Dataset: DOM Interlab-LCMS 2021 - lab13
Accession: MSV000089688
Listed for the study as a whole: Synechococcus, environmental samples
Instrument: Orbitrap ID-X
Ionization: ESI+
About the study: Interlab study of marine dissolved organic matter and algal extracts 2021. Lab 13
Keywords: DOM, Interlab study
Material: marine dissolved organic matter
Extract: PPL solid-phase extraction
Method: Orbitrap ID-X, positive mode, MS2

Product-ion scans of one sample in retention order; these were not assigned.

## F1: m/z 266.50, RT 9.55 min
59.11 (999), 107.16 (225), 193.31 (214), 225.42 (201), 167.24 (187), 57.13 (168), 137.23 (134), 165.25 (130), 207.34 (101), 235.37 (101), 249.40 (100), 173.33 (98), 266.44 (91), 207.31 (89)

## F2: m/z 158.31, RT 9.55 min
158.31 (999), 102.19 (362), 57.13 (243), 59.11 (10)

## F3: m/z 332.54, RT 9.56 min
251.38 (999), 111.15 (466), 233.35 (323), 332.65 (246), 223.35 (245), 205.33 (203), 215.32 (171), 123.20 (162), 187.30 (130), 252.38 (126), 283.43 (95), 135.21 (70), 195.33 (67), 265.41 (54)

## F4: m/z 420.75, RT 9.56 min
288.58 (999), 420.75 (823), 289.58 (154), 270.55 (114), 73.10 (95), 403.57 (67), 403.61 (63), 262.51 (60), 389.55 (51), 343.49 (50), 329.47 (39), 371.52 (39), 420.62 (37), 311.44 (37)

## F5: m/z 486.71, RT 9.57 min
437.61 (999), 451.64 (673), 419.59 (627), 377.53 (566), 359.50 (532), 391.56 (456), 405.56 (429), 419.62 (403), 173.54 (379), 469.67 (371), 373.53 (357), 409.59 (355), 387.53 (354), 451.68 (353)

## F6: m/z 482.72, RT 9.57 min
433.62 (999), 447.64 (794), 465.67 (753), 415.59 (723), 387.56 (620), 447.68 (613), 433.58 (576), 173.54 (489), 464.74 (484), 355.51 (422), 415.62 (418), 482.72 (401), 405.59 (364), 289.50 (360)

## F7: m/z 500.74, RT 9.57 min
435.63 (999), 453.63 (866), 435.60 (777), 453.66 (575), 421.60 (532), 393.54 (517), 467.65 (478), 407.57 (475), 467.69 (438), 454.63 (436), 333.46 (413), 375.55 (403), 361.49 (396), 485.69 (387)

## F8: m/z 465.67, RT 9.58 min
465.67 (999), 431.63 (779), 465.63 (719), 449.66 (664), 449.63 (620), 417.60 (504), 417.57 (484), 399.58 (407), 173.54 (397), 431.60 (396), 448.65 (335), 371.55 (326), 430.62 (311), 399.54 (288)

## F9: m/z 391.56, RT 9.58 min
149.17 (999), 391.56 (702), 375.55 (380), 391.60 (292), 359.51 (258), 331.48 (251), 238.45 (236), 357.52 (229), 274.46 (203), 271.40 (200), 299.42 (197), 239.34 (174), 281.40 (164), 297.44 (162)

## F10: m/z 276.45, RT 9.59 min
167.27 (999), 227.35 (492), 195.30 (441), 213.32 (367), 149.24 (202), 139.25 (136), 121.22 (128), 177.27 (86), 181.30 (76), 107.19 (69), 131.22 (66), 111.15 (46), 95.18 (45), 209.32 (39)

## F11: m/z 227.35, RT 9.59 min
167.27 (999), 139.25 (310), 121.22 (222), 149.24 (187), 195.29 (158), 55.07 (130), 93.16 (107), 111.15 (104), 97.16 (91), 107.19 (90), 213.32 (87), 83.13 (84), 79.13 (77), 131.22 (72)

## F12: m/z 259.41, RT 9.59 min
167.27 (999), 195.29 (324), 149.24 (232), 213.32 (206), 139.25 (195), 121.22 (165), 107.19 (95), 131.22 (84), 177.27 (78), 111.15 (70), 227.35 (67), 95.18 (57), 181.30 (52), 93.16 (50)

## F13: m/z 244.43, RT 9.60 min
212.37 (999), 149.28 (301), 166.32 (198), 167.31 (148), 83.17 (143), 244.51 (138), 69.14 (123), 81.15 (100), 93.16 (95), 107.19 (74), 57.13 (69), 184.35 (65), 159.27 (61), 67.12 (57)

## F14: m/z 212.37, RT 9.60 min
212.37 (999), 166.32 (925), 149.28 (665), 69.14 (625), 83.17 (592), 81.15 (429), 93.16 (414), 55.11 (397), 194.35 (324), 107.19 (294), 67.12 (268), 167.31 (248), 57.13 (222), 97.16 (217)

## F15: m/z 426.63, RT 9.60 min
377.53 (999), 409.59 (887), 391.56 (691), 331.48 (583), 359.50 (500), 349.51 (477), 317.45 (395), 345.48 (358), 299.42 (340), 363.54 (319), 391.60 (268), 271.40 (265), 335.48 (254), 303.46 (251)

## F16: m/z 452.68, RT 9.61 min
419.62 (999), 437.65 (957), 405.59 (887), 405.56 (864), 437.61 (721), 387.56 (718), 359.54 (605), 377.53 (529), 345.48 (483), 419.59 (470), 423.58 (442), 341.51 (442), 373.53 (430), 387.53 (422)

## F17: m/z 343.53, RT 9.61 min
243.34 (999), 143.15 (557), 99.08 (532), 83.17 (305), 343.53 (224), 101.20 (218), 199.27 (217), 125.12 (201), 343.62 (105), 244.34 (77), 187.22 (73), 89.15 (70), 169.19 (50), 275.44 (42)

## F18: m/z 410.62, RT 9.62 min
393.58 (999), 181.30 (917), 375.55 (850), 361.52 (757), 333.50 (575), 347.53 (529), 301.44 (520), 393.54 (498), 315.47 (476), 343.49 (468), 319.47 (401), 361.49 (357), 333.46 (350), 287.45 (347)

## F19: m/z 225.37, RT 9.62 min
225.42 (999), 225.37 (961), 57.09 (663), 151.26 (619), 147.26 (539), 165.29 (485), 193.31 (373), 95.18 (333), 207.34 (316), 184.35 (312), 81.15 (284), 93.16 (281), 133.23 (275), 100.21 (274)

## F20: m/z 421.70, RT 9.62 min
262.51 (999), 421.75 (781), 289.58 (665), 421.60 (381), 405.59 (330), 288.58 (248), 94.16 (221), 280.54 (219), 421.64 (218), 373.53 (214), 387.56 (196), 327.48 (156), 263.52 (148), 405.56 (144)

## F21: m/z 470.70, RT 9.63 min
421.60 (999), 403.57 (852), 435.63 (827), 453.66 (805), 421.57 (636), 435.67 (449), 361.52 (444), 389.55 (421), 393.54 (415), 173.54 (414), 343.49 (402), 375.55 (399), 357.52 (390), 371.52 (376)

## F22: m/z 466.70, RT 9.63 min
419.59 (999), 451.64 (919), 433.62 (839), 433.65 (728), 419.62 (582), 391.56 (533), 401.59 (527), 451.68 (527), 373.53 (505), 401.56 (477), 387.53 (381), 341.48 (376), 359.50 (374), 415.62 (329)

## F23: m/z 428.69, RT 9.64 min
181.30 (999), 361.56 (353), 379.55 (349), 393.58 (325), 379.59 (296), 329.50 (274), 361.52 (270), 163.27 (265), 333.50 (251), 347.53 (242), 411.61 (212), 301.44 (190), 195.30 (187), 301.48 (186)

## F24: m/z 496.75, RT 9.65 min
496.64 (999), 447.64 (402), 447.61 (385), 461.67 (364), 479.67 (290), 479.70 (289), 429.62 (282), 461.64 (266), 429.58 (255), 461.71 (215), 462.68 (212), 387.56 (212), 443.65 (199), 401.59 (185)

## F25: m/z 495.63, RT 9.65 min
495.63 (999), 89.13 (169), 93.16 (150), 133.20 (142), 461.67 (132), 85.15 (124), 145.25 (118), 495.71 (117), 479.67 (111), 159.27 (101), 447.61 (97), 495.67 (94), 119.20 (93), 131.22 (93)

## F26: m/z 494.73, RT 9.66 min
145.24 (999), 89.13 (908), 133.20 (879), 93.16 (872), 85.15 (812), 159.27 (719), 477.69 (662), 287.49 (641), 131.22 (579), 119.20 (542), 171.29 (524), 133.23 (522), 459.69 (518), 477.72 (511)

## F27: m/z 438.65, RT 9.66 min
365.51 (999), 323.46 (492), 421.60 (422), 397.57 (407), 389.54 (316), 407.57 (247), 361.52 (246), 403.57 (207), 343.49 (180), 403.61 (172), 371.52 (167), 438.65 (137), 315.47 (134), 337.49 (130)

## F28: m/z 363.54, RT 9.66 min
137.20 (999), 363.54 (958), 285.43 (474), 201.31 (411), 345.51 (394), 173.54 (368), 187.28 (362), 331.48 (354), 363.50 (350), 169.25 (339), 347.53 (298), 317.49 (288), 303.46 (285), 257.41 (281)

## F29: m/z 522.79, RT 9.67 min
505.74 (999), 487.72 (988), 505.71 (970), 522.72 (969), 487.68 (937), 473.65 (922), 455.66 (887), 491.68 (629), 427.60 (606), 455.62 (604), 427.63 (601), 473.69 (591), 506.71 (565), 522.75 (559)

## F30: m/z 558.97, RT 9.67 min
117.21 (999), 175.31 (533), 233.41 (320), 541.93 (312), 542.94 (207), 558.98 (180), 115.19 (134), 509.71 (118), 291.51 (101), 173.55 (101), 523.74 (93), 558.93 (93), 135.21 (79), 558.79 (78)

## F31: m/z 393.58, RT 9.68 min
393.58 (999), 359.54 (867), 377.57 (826), 393.54 (584), 361.52 (495), 377.53 (470), 315.47 (459), 345.51 (456), 333.50 (396), 173.54 (390), 301.44 (380), 255.39 (354), 233.35 (349), 343.49 (340)

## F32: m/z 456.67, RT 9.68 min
407.57 (999), 439.63 (823), 421.60 (713), 389.55 (701), 421.64 (658), 347.49 (579), 361.52 (500), 329.46 (494), 389.58 (485), 379.55 (477), 173.54 (418), 301.44 (405), 375.52 (402), 407.61 (369)

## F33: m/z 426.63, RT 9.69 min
377.53 (999), 391.56 (624), 409.59 (616), 331.48 (556), 359.50 (469), 349.51 (412), 317.45 (386), 271.40 (320), 299.42 (319), 391.60 (286), 345.48 (274), 145.23 (249), 313.45 (227), 303.46 (222)

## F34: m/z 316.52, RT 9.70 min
267.42 (999), 249.40 (578), 221.37 (539), 231.37 (421), 203.34 (291), 137.20 (262), 299.48 (163), 285.45 (137), 185.32 (136), 139.21 (114), 81.15 (112), 109.17 (105), 149.28 (94), 268.43 (93)

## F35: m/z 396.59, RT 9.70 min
361.56 (999), 379.55 (900), 347.49 (895), 319.47 (800), 329.50 (697), 301.44 (606), 361.52 (559), 333.50 (522), 305.44 (504), 287.41 (472), 245.36 (452), 329.46 (444), 365.52 (428), 379.59 (390)

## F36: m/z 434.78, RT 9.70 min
288.58 (999), 434.78 (621), 289.58 (143), 75.12 (106), 270.55 (51), 417.60 (29), 85.11 (23)

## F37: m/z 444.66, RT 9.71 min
395.56 (999), 377.53 (617), 317.45 (488), 363.50 (477), 409.59 (441), 349.51 (411), 427.62 (373), 335.48 (352), 299.42 (341), 395.60 (327), 367.54 (313), 345.47 (295), 409.63 (294), 395.53 (292)

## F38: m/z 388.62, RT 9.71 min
289.43 (999), 321.49 (377), 247.38 (242), 290.43 (159), 261.41 (111), 339.48 (103), 279.40 (100), 307.46 (87), 311.46 (81), 322.49 (69), 293.43 (67), 307.42 (66), 219.32 (63), 261.37 (62)

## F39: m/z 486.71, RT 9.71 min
437.61 (999), 451.64 (838), 419.59 (722), 173.54 (633), 469.67 (561), 359.50 (550), 391.56 (469), 419.62 (425), 437.58 (415), 451.68 (388), 405.56 (356), 409.59 (340), 387.53 (339), 438.62 (338)

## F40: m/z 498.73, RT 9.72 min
451.64 (999), 433.62 (894), 451.61 (712), 419.59 (662), 465.67 (651), 373.53 (554), 405.59 (546), 401.56 (506), 483.71 (486), 452.65 (453), 173.54 (363), 391.53 (363), 419.55 (350), 173.55 (350)

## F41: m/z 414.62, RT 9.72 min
349.51 (999), 367.54 (847), 321.49 (703), 367.50 (665), 381.57 (621), 289.43 (602), 335.48 (601), 339.48 (557), 317.45 (497), 271.40 (395), 229.35 (389), 307.42 (385), 215.32 (379), 399.57 (368)

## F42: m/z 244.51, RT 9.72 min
244.51 (999), 57.13 (244), 62.12 (216), 194.32 (171), 71.16 (119), 148.27 (111), 85.19 (67), 166.30 (61), 230.38 (38), 176.29 (32), 173.54 (31), 209.36 (30), 147.26 (26), 119.20 (23)

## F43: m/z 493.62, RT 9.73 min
493.69 (999), 493.62 (938), 477.69 (330), 459.66 (280), 173.54 (260), 493.73 (243), 427.60 (187), 445.63 (173), 459.69 (162), 493.66 (160), 117.19 (152), 461.64 (150), 133.23 (147), 477.65 (144)

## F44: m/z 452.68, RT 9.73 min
435.63 (999), 417.60 (850), 403.57 (789), 357.52 (621), 385.55 (492), 375.55 (423), 452.68 (411), 343.49 (407), 452.71 (387), 389.58 (370), 417.64 (352), 329.50 (326), 434.68 (321), 315.47 (285)

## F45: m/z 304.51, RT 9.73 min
255.41 (999), 173.30 (785), 223.39 (634), 191.33 (624), 304.59 (500), 237.38 (440), 269.44 (391), 209.36 (319), 95.18 (266), 167.31 (245), 81.15 (206), 219.36 (205), 122.20 (182), 107.19 (177)

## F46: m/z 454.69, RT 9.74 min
419.62 (999), 437.65 (917), 405.59 (861), 405.56 (819), 387.56 (732), 359.54 (680), 437.61 (589), 327.48 (421), 345.48 (390), 377.57 (377), 341.51 (373), 377.53 (372), 419.59 (354), 359.50 (343)

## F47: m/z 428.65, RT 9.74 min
381.53 (999), 363.54 (757), 349.47 (709), 321.45 (700), 353.51 (619), 363.50 (591), 395.56 (482), 303.42 (476), 381.57 (443), 261.37 (421), 395.60 (420), 335.48 (417), 413.59 (406), 289.39 (396)

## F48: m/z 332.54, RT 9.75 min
265.41 (999), 251.38 (296), 223.35 (295), 233.35 (289), 191.30 (260), 266.41 (134), 205.33 (131), 297.46 (110), 167.24 (94), 209.32 (84), 283.43 (72), 332.65 (68), 135.18 (58), 149.24 (57)

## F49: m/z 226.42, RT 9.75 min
226.42 (999), 148.27 (239), 226.38 (228), 100.21 (187), 194.32 (168), 101.22 (148), 61.10 (138), 198.35 (124), 83.17 (78), 85.04 (69), 57.09 (66), 144.26 (66), 176.29 (65), 166.30 (62)

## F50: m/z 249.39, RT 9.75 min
85.04 (999), 249.40 (987), 59.11 (607), 189.28 (427), 126.11 (408), 231.37 (345), 189.31 (336), 144.14 (324), 103.07 (205), 249.36 (199), 133.23 (193), 185.32 (192), 119.20 (190), 213.34 (188)

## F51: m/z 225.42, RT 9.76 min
225.42 (999), 100.21 (316), 147.26 (266), 225.37 (228), 193.31 (177), 197.35 (140), 61.10 (113), 83.17 (111), 143.26 (106), 105.17 (82), 165.29 (81), 57.09 (81), 55.11 (65), 175.29 (65)

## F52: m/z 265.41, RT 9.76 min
265.40 (999), 233.35 (898), 135.18 (773), 191.30 (504), 225.42 (384), 205.33 (371), 107.16 (362), 223.35 (303), 251.38 (277), 95.14 (261), 111.15 (259), 137.20 (250), 215.32 (242), 187.30 (224)

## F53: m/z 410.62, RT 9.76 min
243.40 (999), 393.58 (437), 361.52 (394), 375.55 (350), 315.47 (282), 333.50 (260), 361.49 (260), 343.49 (255), 301.44 (249), 393.54 (226), 283.41 (189), 347.53 (169), 273.42 (162), 379.55 (160)

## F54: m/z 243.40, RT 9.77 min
193.31 (999), 147.26 (731), 165.29 (392), 175.29 (231), 229.37 (203), 225.37 (184), 211.34 (137), 105.17 (126), 119.20 (121), 81.15 (82), 149.24 (67), 123.24 (63), 133.23 (58), 91.14 (56)

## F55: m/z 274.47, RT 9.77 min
225.37 (999), 197.35 (465), 274.55 (116), 161.29 (98), 57.09 (73), 125.22 (65), 179.32 (51), 121.22 (46), 107.19 (45), 95.18 (35), 207.34 (30), 226.38 (30), 81.15 (27), 147.26 (22)

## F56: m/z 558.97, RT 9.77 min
117.21 (999), 175.31 (578), 233.41 (321), 541.93 (303), 558.98 (202), 542.94 (163), 291.51 (147), 558.93 (126), 115.19 (104), 118.21 (64), 509.71 (55), 349.60 (52), 176.31 (51), 491.68 (49)

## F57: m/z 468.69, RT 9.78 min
421.60 (999), 403.57 (717), 435.63 (716), 247.25 (690), 453.66 (625), 249.25 (607), 73.14 (495), 421.57 (493), 145.23 (490), 389.55 (444), 375.55 (432), 393.58 (417), 435.67 (413), 393.54 (367)

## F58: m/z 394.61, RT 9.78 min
345.51 (999), 287.41 (441), 303.46 (359), 261.37 (291), 285.43 (277), 377.57 (276), 259.39 (181), 377.53 (181), 346.52 (178), 219.32 (164), 317.49 (149), 359.54 (145), 327.48 (137), 299.46 (126)

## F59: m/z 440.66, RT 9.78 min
391.56 (999), 423.62 (976), 405.59 (786), 373.53 (614), 345.51 (527), 331.48 (497), 359.50 (418), 285.43 (389), 327.48 (360), 391.53 (357), 313.45 (329), 363.54 (328), 423.59 (318), 363.50 (296)

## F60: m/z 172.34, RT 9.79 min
172.34 (999), 116.22 (230), 130.29 (186), 60.10 (170), 57.13 (101), 74.17 (30)

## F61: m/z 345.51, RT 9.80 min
201.33 (999), 247.38 (854), 219.36 (756), 279.44 (590), 345.51 (500), 229.35 (423), 265.41 (348), 285.43 (317), 153.24 (276), 233.38 (270), 137.20 (267), 345.55 (233), 219.32 (212), 297.46 (210)

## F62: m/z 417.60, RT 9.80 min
289.58 (999), 401.59 (701), 341.51 (647), 359.54 (483), 403.57 (464), 403.61 (457), 387.56 (453), 327.48 (450), 243.36 (411), 288.58 (408), 385.55 (392), 187.28 (388), 327.45 (374), 167.24 (368)

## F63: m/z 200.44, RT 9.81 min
200.44 (999), 200.34 (462), 57.13 (321), 115.09 (187), 159.32 (140), 138.12 (115), 55.99 (114), 173.54 (74), 71.16 (73), 118.08 (64), 151.23 (54), 159.12 (49), 95.18 (49), 85.19 (49)

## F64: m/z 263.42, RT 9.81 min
263.42 (999), 189.28 (745), 263.39 (557), 203.31 (453), 161.26 (331), 245.40 (240), 157.26 (238), 245.36 (231), 147.23 (216), 143.23 (202), 217.34 (201), 119.20 (197), 121.18 (195), 159.27 (183)

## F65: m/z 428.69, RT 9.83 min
165.25 (999), 197.31 (865), 214.36 (266), 83.13 (245), 109.17 (235), 392.63 (211), 157.24 (205), 317.53 (180), 95.14 (171), 254.43 (159), 215.34 (155), 285.47 (135), 95.18 (132), 360.57 (132)

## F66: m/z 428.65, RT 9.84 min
165.25 (999), 197.31 (799), 379.55 (295), 214.36 (250), 361.52 (232), 393.58 (226), 109.17 (212), 83.13 (194), 157.24 (193), 95.14 (189), 333.50 (171), 95.18 (167), 221.34 (155), 392.63 (153)

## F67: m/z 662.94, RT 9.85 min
288.58 (999), 662.95 (185), 289.58 (160), 627.90 (116), 146.85 (84), 99.14 (74), 207.31 (73), 645.93 (72), 125.18 (70), 83.13 (66), 614.87 (64), 662.89 (63), 161.26 (63), 630.93 (62)

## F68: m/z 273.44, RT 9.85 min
163.27 (999), 195.33 (382), 125.18 (314), 135.25 (309), 111.15 (295), 209.32 (278), 145.24 (230), 121.22 (215), 67.12 (180), 191.30 (170), 85.15 (147), 241.38 (118), 81.15 (105), 79.13 (83)

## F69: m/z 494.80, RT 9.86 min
494.80 (999), 476.77 (557), 477.69 (262), 459.66 (219), 477.78 (203), 445.63 (179), 427.60 (140), 116.19 (136), 459.69 (126), 477.72 (116), 135.21 (115), 417.60 (112), 413.57 (109), 145.24 (105)

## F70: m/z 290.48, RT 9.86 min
290.58 (999), 163.27 (608), 241.38 (404), 195.33 (347), 209.32 (305), 125.18 (174), 111.15 (161), 135.25 (134), 191.30 (124), 145.25 (104), 106.19 (96), 121.22 (90), 85.15 (86), 107.20 (68)

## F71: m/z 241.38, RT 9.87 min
163.27 (999), 125.18 (614), 111.15 (562), 241.47 (383), 135.25 (246), 209.32 (242), 191.30 (212), 121.22 (196), 67.12 (169), 145.24 (163), 79.13 (152), 85.15 (127), 93.16 (105), 143.21 (98)

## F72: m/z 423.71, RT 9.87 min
240.47 (999), 423.71 (166), 241.47 (135), 264.53 (27)

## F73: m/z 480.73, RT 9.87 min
69.10 (999), 445.66 (570), 463.69 (557), 173.54 (363), 431.63 (362), 463.66 (362), 445.63 (360), 155.22 (354), 431.60 (346), 413.61 (293), 385.55 (261), 445.70 (242), 385.58 (221), 352.59 (219)

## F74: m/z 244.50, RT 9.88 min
244.51 (999), 62.12 (225), 57.13 (171), 71.16 (96), 85.19 (49)

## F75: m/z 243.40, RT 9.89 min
193.31 (999), 147.26 (934), 165.29 (482), 229.37 (349), 105.17 (231), 175.29 (225), 81.15 (158), 211.34 (140), 123.20 (92), 123.24 (92), 133.23 (91), 119.20 (89), 62.12 (87), 109.17 (82)

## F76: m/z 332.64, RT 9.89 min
332.65 (999), 270.55 (217), 88.16 (212), 150.26 (75), 141.23 (53), 123.20 (49), 70.13 (39), 265.41 (36), 315.47 (36), 273.42 (36), 205.33 (34), 283.43 (33), 129.22 (32), 95.18 (31)

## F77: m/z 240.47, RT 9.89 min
240.47 (999), 163.27 (215), 111.15 (101), 57.13 (94), 125.18 (72), 135.25 (71), 95.18 (66), 173.54 (51), 121.22 (47), 209.32 (46), 67.12 (44), 191.30 (42), 81.15 (41), 109.21 (41)

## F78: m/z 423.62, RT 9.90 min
240.47 (999), 423.71 (144), 241.47 (111), 264.53 (89), 423.62 (32), 407.61 (22)

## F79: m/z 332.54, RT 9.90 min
332.65 (999), 88.16 (195), 270.55 (192), 150.26 (54), 141.23 (44), 123.20 (42), 283.43 (37), 265.41 (33), 301.46 (31), 205.33 (31), 315.47 (30), 95.18 (30), 287.45 (29), 129.22 (29)

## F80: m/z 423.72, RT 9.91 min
240.47 (999), 423.71 (169), 241.47 (129), 264.53 (122), 389.58 (30), 407.61 (28), 407.57 (27), 375.55 (27), 375.52 (24), 389.55 (23), 173.54 (21)

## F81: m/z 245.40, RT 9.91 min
245.51 (999), 62.12 (152), 57.13 (132), 245.40 (94), 173.55 (85), 71.16 (77), 245.36 (52), 63.13 (43), 58.13 (39), 204.34 (39), 72.16 (37), 173.54 (36), 185.28 (35), 185.32 (31)

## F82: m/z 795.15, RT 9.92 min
288.58 (999), 173.55 (921), 244.50 (273), 173.53 (183), 289.58 (170), 795.29 (165), 660.72 (122), 285.43 (121), 239.34 (110), 204.61 (105), 246.62 (103), 144.17 (97), 207.96 (79), 137.82 (79)

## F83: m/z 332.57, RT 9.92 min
332.65 (999), 270.55 (194), 88.16 (183), 115.19 (80), 123.20 (75), 283.43 (75), 273.42 (69), 205.33 (67), 265.41 (67), 141.23 (66), 315.47 (65), 287.45 (61), 95.18 (60), 150.26 (57)

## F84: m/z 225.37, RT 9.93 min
225.37 (999), 95.14 (995), 207.34 (686), 225.42 (432), 97.16 (333), 81.15 (306), 147.26 (281), 197.35 (279), 57.09 (261), 184.35 (257), 105.17 (222), 93.16 (205), 91.14 (203), 95.18 (203)

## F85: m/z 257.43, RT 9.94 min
225.37 (999), 207.34 (558), 95.14 (401), 197.35 (167), 99.14 (121), 81.15 (81), 161.29 (80), 95.18 (76), 97.16 (76), 119.20 (72), 57.09 (71), 189.31 (69), 105.17 (67), 239.40 (65)

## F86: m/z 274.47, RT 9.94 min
225.37 (999), 197.35 (325), 207.34 (221), 274.55 (149), 95.14 (109), 57.09 (66), 179.32 (64), 161.29 (63), 239.40 (61), 125.22 (51), 111.15 (43), 151.26 (36), 81.15 (36), 107.19 (35)

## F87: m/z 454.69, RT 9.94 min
419.62 (999), 405.59 (973), 437.65 (939), 387.56 (749), 359.54 (615), 405.56 (611), 437.61 (560), 327.48 (469), 345.51 (466), 377.53 (462), 341.51 (414), 373.53 (393), 345.48 (392), 391.60 (377)

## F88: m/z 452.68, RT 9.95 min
435.63 (999), 403.57 (968), 417.60 (752), 357.52 (575), 343.49 (529), 417.64 (501), 385.55 (486), 375.55 (449), 325.47 (376), 452.68 (373), 421.60 (361), 389.58 (356), 435.67 (347), 371.52 (334)

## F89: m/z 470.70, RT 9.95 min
423.58 (999), 405.59 (739), 437.65 (637), 423.62 (587), 363.50 (550), 391.56 (461), 455.64 (456), 391.53 (455), 395.56 (441), 405.56 (433), 345.51 (408), 377.53 (397), 373.53 (388), 303.42 (383)

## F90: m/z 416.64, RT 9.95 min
367.54 (999), 349.51 (780), 289.43 (577), 321.49 (516), 335.48 (477), 317.45 (450), 381.57 (427), 367.50 (421), 275.40 (382), 307.46 (373), 416.62 (337), 219.32 (323), 399.57 (320), 307.42 (316)

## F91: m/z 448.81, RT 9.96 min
288.58 (999), 448.81 (697), 87.13 (185), 289.58 (146), 431.63 (95), 448.64 (67), 85.11 (63), 371.55 (58), 270.55 (58), 413.61 (52), 399.58 (49), 173.54 (46), 385.55 (42), 417.61 (41)
